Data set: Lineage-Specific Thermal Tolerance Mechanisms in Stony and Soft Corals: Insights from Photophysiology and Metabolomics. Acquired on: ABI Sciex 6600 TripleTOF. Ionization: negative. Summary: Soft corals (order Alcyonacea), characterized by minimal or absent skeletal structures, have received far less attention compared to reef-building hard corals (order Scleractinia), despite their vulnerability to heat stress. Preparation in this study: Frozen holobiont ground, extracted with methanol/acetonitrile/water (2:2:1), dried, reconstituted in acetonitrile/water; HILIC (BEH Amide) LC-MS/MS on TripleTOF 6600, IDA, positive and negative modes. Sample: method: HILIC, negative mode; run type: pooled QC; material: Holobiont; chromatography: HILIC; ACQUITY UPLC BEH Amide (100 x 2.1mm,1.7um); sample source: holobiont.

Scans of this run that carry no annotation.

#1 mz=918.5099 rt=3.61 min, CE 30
m/e|Int.
798.457|13
798.490|39
798.520|3
856.695|13
858.458|19
858.501|100

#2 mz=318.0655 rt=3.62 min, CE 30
m/e|Int.
59.014|56
79.959|10
149.057|21
159.017|36
160.017|100
173.013|30
217.014|58
218.009|25
229.014|34
244.014|26
244.037|18
245.008|71

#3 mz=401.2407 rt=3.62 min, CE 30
m/e|Int.
59.012|13
88.036|12
129.100|30
130.085|30
187.109|20
298.994|6
314.973|12
341.011|18
357.209|100
371.224|64

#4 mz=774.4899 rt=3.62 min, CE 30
m/e|Int.
730.772|100

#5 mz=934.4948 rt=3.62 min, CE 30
m/e|Int.
61.986|2
814.460|8
814.490|3
817.438|4
874.483|100
890.454|3

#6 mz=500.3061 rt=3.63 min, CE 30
m/e|Int.
171.076|9
217.008|16
456.275|100
500.304|64

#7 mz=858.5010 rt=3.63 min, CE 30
m/e|Int.
61.991|5
776.515|99
798.476|100
798.523|13
858.500|54

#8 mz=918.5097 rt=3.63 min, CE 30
m/e|Int.
798.462|18
798.484|4
856.799|13
858.497|100
858.520|5
858.572|5

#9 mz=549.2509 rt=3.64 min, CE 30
m/e|Int.
59.015|3
179.056|9
549.259|100

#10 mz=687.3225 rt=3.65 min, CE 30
m/e|Int.
101.026|4
152.045|8
217.004|10
271.164|2
289.176|11
289.186|14
397.098|8
397.131|100
397.153|8
415.139|18
415.180|3
560.947|18
651.163|13
687.323|33

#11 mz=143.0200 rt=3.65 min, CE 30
m/e|Int.
59.014|82
61.015|100

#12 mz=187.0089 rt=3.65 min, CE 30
m/e|Int.
45.000|73
59.014|100
99.009|50
151.025|36
